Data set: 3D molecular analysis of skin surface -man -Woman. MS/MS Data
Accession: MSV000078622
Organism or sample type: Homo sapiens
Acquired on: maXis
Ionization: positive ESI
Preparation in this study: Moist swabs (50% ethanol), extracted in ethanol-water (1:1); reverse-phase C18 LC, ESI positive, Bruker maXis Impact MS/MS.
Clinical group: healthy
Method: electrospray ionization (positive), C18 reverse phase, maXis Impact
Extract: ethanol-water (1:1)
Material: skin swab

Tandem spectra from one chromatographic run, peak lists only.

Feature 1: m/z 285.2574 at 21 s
	156.079: 999
	132.103: 792
	139.052: 792
	196.036: 792
	224.118: 792
	231.000: 792
	142.123: 775
	244.232: 775
	209.977: 758
	251.027: 758
	143.116: 741
	243.986: 723
	152.055: 706
	257.248: 689
	152.030: 672
	110.980: 654
	196.970: 654
	226.115: 654
	184.971: 637
	195.128: 637
	245.927: 637
	269.169: 637
	216.053: 620
	225.111: 603
	165.049: 585
	237.104: 585
	154.046: 569
	270.109: 569

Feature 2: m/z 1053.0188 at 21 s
	922.006: 999
	923.013: 305
	677.973: 170
	466.663: 101
	120.081: 96
	349.082: 94
	603.439: 89
	1048.012: 85
	658.000: 83
	682.495: 83
	780.395: 83
	198.086: 81
	342.916: 78
	349.112: 78
	369.157: 78
	372.004: 78
	431.988: 78
	503.841: 76
	352.743: 74
	451.138: 74
	923.159: 74
	501.954: 73
	635.942: 73
	684.035: 73
	708.000: 73
	175.122: 71
	444.972: 71
	772.140: 71

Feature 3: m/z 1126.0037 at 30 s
	188.070: 999
	205.098: 781
	789.991: 524
	922.005: 524
	146.062: 500
	712.900: 435
	205.064: 427
	594.027: 395
	840.548: 379
	227.076: 346
	788.437: 338
	978.142: 338
	822.947: 330
	999.096: 322
	802.699: 298
	955.459: 298
	209.073: 290
	159.088: 282
	190.072: 282
	889.916: 282
	203.055: 274
	921.530: 274
	923.018: 274
	943.931: 274
	900.359: 258
	924.988: 258
	937.845: 258
	944.976: 258

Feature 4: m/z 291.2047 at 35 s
	160.136: 999
	273.216: 556
	161.142: 257
	112.115: 144
	142.124: 144
	193.193: 141
	134.128: 138
	289.211: 138
	272.201: 127
	150.103: 124
	212.900: 119
	262.757: 119
	124.111: 116
	223.754: 113
	263.083: 113
	274.234: 113
	134.973: 110
	114.097: 102
	194.945: 93
	251.099: 93

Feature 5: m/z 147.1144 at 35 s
	111.109: 999
	120.111: 953
	129.118: 565
	134.036: 460
	128.986: 348
	118.066: 322
	114.100: 276
	128.952: 270
	122.106: 263
	129.953: 263
	144.960: 237
	109.080: 66

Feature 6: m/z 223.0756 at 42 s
	202.148: 999
	182.967: 864
	183.130: 864
	202.932: 826
	143.026: 788
	162.972: 788
	221.121: 730
	184.971: 596
	151.104: 211

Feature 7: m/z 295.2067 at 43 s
	160.134: 999
	293.246: 580
	257.247: 290
	286.110: 228
	98.066: 214
	275.258: 185
	195.014: 175
	231.009: 168
	159.143: 162
	160.096: 145
	119.937: 132
	161.097: 119
	255.056: 112
	291.032: 112
	235.055: 109
	161.138: 102
	239.232: 96
	161.039: 59

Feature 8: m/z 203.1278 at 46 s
	188.072: 999
	118.068: 315
	146.061: 284
	93.985: 183
	159.093: 170
	144.083: 167
	101.863: 164
	189.083: 161
	160.099: 158
	118.027: 154
	164.111: 148
	170.061: 148
	143.076: 139
	111.929: 135
	185.082: 126
	193.054: 123
	127.041: 117
	186.968: 117
	110.051: 113
	116.014: 113
	159.985: 113
	115.976: 110
	94.004: 66
	117.077: 57

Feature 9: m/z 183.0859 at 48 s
	141.962: 999
	159.972: 622
	143.999: 523
	126.884: 417
	114.960: 364
	142.958: 337
	155.030: 331
	181.074: 291
	167.017: 284
	127.982: 271
	141.107: 258
	161.974: 251
	135.118: 232
	95.976: 218
	167.978: 212
	125.993: 198
	91.983: 132
	98.964: 119
	117.955: 93
	139.051: 40

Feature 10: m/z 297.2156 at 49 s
	257.247: 999
	121.110: 530
	225.077: 484
	216.904: 439
	281.153: 424
	263.175: 401
	124.126: 356
	238.011: 356
	280.160: 348
	221.222: 340
	239.240: 333
	295.222: 325
	247.063: 318
	279.240: 318
	254.906: 265
	275.266: 250
	91.995: 220
	258.256: 212
	277.216: 189
	109.113: 159
	260.095: 151
	115.988: 45

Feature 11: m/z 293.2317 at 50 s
	160.134: 999
	124.108: 130
	132.884: 123
	112.114: 118
	159.120: 118
	230.066: 116
	264.983: 113
	291.160: 108
	128.886: 103
	144.003: 103
	82.071: 98
	273.215: 98
	100.078: 93
	98.103: 81
	118.098: 81
	245.044: 81
	274.220: 79
	142.122: 74
	266.008: 74
	289.953: 74
	161.137: 52
	114.089: 42

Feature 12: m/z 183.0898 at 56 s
	159.977: 999
	146.938: 899
	143.962: 866
	141.961: 766
	181.091: 733
	163.978: 483
	146.996: 350
	129.875: 183

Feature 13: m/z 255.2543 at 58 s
	225.017: 999
	125.132: 901
	253.225: 842
	219.222: 803
	237.213: 744
	224.057: 725
	197.050: 646
	235.204: 646
	212.983: 627
	253.149: 588
	161.840: 333
	221.189: 333
	235.824: 274
	194.986: 235

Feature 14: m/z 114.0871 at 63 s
	114.094: 999
	113.062: 364
	113.965: 341
	113.028: 263
	114.037: 147

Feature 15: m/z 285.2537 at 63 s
	153.131: 999
	149.138: 799
	166.000: 799
	193.995: 799
	142.124: 782
	149.009: 733
	228.857: 716
	163.146: 699
	218.080: 699
	123.123: 633
	237.879: 633
	91.058: 616
	181.059: 616
	283.144: 616
	101.063: 549
	97.108: 533
	197.005: 300
	250.147: 266
	265.994: 100

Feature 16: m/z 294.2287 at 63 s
	160.136: 999
	274.232: 154
	98.103: 151
	272.097: 136
	192.112: 133
	129.144: 127
	162.136: 127
	97.075: 124
	161.136: 124
	278.991: 115
	166.806: 112
	226.875: 106
	167.140: 103
	136.075: 100
	279.270: 79
	159.798: 54
	161.094: 51

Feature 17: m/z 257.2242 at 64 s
	164.928: 999
	212.066: 900
	97.069: 771
	240.087: 742
	177.918: 714
	214.050: 714
	239.150: 685
	173.162: 657
	195.099: 628
	192.832: 614
	196.177: 614
	199.089: 614
	197.078: 600
	255.230: 585
	145.134: 557
	196.135: 557
	241.100: 557
	111.084: 528
	164.154: 514
	223.057: 514
	230.026: 514
	207.185: 485
	131.002: 471
	174.987: 471
	249.995: 457
	219.027: 443
	240.152: 443
	219.207: 414

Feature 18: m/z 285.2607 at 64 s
	157.123: 999
	149.138: 982
	167.143: 982
	224.089: 849
	109.107: 832
	247.251: 782
	283.272: 782
	78.927: 766
	203.939: 766
	187.174: 732
	198.026: 732
	121.103: 716
	282.288: 699
	181.171: 682
	129.092: 632
	103.077: 616
	192.962: 616
	240.047: 616
	283.121: 599
	231.135: 566
	161.132: 533
	193.992: 533
	185.005: 483
	147.955: 466
	184.897: 383
	215.204: 350
	185.024: 283
	212.008: 266

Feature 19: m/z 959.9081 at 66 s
	769.572: 999
	728.485: 749
	809.531: 718
	560.521: 687
	899.981: 671
	558.822: 656
	570.844: 656
	874.068: 624
	774.238: 609
	801.117: 609
	814.555: 484
	898.069: 484
	515.930: 468
	854.034: 453
	863.019: 453
	901.555: 437
	570.882: 422
	605.794: 406
	893.632: 406
	957.424: 359
	653.659: 328
	768.402: 312
	897.127: 234
	947.297: 140

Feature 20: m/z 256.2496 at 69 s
	212.014: 999
	201.028: 746
	237.229: 721
	202.121: 645
	95.093: 582
	117.075: 506
	253.266: 506
	103.082: 468
	104.082: 455
	208.129: 443
	185.154: 405
	177.953: 379
	135.118: 341
	223.051: 341
	131.000: 316

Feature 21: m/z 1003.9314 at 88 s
	943.990: 999
	692.766: 290
	945.944: 260
	924.094: 245
	647.857: 230
	374.974: 225
	506.835: 220
	944.986: 210
	330.145: 200
	308.028: 195
	575.856: 185
	835.566: 185
	946.128: 185
	739.753: 180
	812.727: 180
	377.266: 175
	405.368: 165
	986.050: 155
	831.189: 145
	513.880: 140
	905.892: 140
	922.915: 130
	949.154: 120
	733.574: 115
	929.716: 110
	314.873: 85
	945.106: 80

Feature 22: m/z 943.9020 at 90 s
	793.790: 999
	363.845: 916
	753.363: 832
	372.870: 791
	882.915: 770
	350.979: 728
	729.802: 687
	400.838: 645
	834.049: 645
	893.388: 645
	473.958: 582
	753.690: 582
	925.535: 520
	456.120: 478
	776.960: 458
	798.709: 416
	778.808: 395
	857.906: 374
	468.390: 291
	928.449: 270
	779.574: 208
	777.653: 146
	475.076: 125

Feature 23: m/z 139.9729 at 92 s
	110.017: 999
	137.992: 867
	113.094: 829
	138.095: 811
	112.961: 735
	128.965: 679
	99.879: 565
	109.040: 226

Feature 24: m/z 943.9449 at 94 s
	855.837: 999
	848.228: 980
	584.786: 830
	683.745: 754
	575.870: 735
	636.827: 717
	702.479: 641
	739.082: 622
	840.047: 603
	627.242: 528
	721.594: 509
	941.176: 471
	455.742: 434
	513.871: 377
	658.225: 377
	650.021: 339
	281.984: 302
	640.070: 302
	658.956: 264
	906.167: 264
	734.334: 226
	873.944: 207

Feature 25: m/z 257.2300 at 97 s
	201.186: 999
	159.153: 837
	127.117: 783
	165.163: 783
	128.990: 716
	158.970: 635
	137.138: 608
	219.210: 608
	237.219: 594
	122.066: 581
	163.149: 581
	237.023: 567
	127.968: 554
	207.965: 554
	103.080: 540
	120.908: 540
	199.103: 540
	195.047: 513
	187.173: 500
	197.081: 500
	170.990: 486
	167.148: 473
	237.183: 473
	191.165: 459
	175.161: 432
	255.112: 432
	173.131: 378
	247.094: 378

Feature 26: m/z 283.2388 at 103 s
	121.107: 999
	191.000: 891
	153.133: 860
	136.140: 830
	222.015: 830
	175.105: 799
	207.100: 753
	241.252: 722
	148.995: 692
	221.082: 692
	261.242: 676
	165.168: 661
	264.866: 661
	188.992: 645
	243.231: 645
	281.099: 630
	95.087: 615
	191.178: 615
	262.169: 615
	179.971: 584
	131.002: 569
	212.015: 569
	119.917: 522
	204.929: 492
	259.040: 492
	223.090: 461
	129.058: 446
	177.104: 446

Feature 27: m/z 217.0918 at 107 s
	174.996: 999
	144.083: 949
	143.082: 715
	123.042: 703
	131.869: 703
	183.121: 641
	131.000: 629
	100.077: 616
	170.977: 580
	91.050: 555
	158.967: 542
	161.984: 542
	167.123: 518
	193.004: 506
	201.020: 493
	156.971: 456
	177.006: 444
	215.023: 444
	215.055: 382
	81.045: 370
	137.100: 358
	185.111: 284
	128.988: 136
	112.848: 74

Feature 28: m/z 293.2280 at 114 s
	160.136: 999
	123.049: 351
	161.138: 302
	103.029: 291
	124.048: 258
	120.082: 247
	171.061: 247
	291.073: 247
	147.046: 236
	275.218: 225
	162.141: 214
	182.053: 214
	196.972: 214
	235.094: 214
	133.030: 203
	151.042: 203
	139.040: 198
	274.210: 198
	98.988: 187
	224.972: 187
	273.215: 181
	235.064: 148
	232.165: 137
	123.093: 93
	142.120: 71
	156.169: 33

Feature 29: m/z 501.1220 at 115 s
	202.951: 999
	459.053: 884
	239.053: 865
	412.260: 826
	289.069: 807
	442.295: 788
	499.218: 749
	206.991: 730
	355.111: 730
	358.709: 730
	425.258: 730
	445.263: 730
	433.940: 615
	411.255: 596
	499.289: 596
	384.912: 577
	445.095: 500
	119.973: 346
	321.207: 327

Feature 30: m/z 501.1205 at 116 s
	440.990: 999
	431.266: 981
	291.007: 908
	446.515: 854
	348.181: 781
	444.067: 781
	249.144: 690
	395.944: 690
	441.308: 672
	241.038: 636
	415.276: 636
	298.128: 599
	373.058: 563
	366.983: 527
	445.280: 527
	409.948: 490
	494.374: 345
	378.357: 291
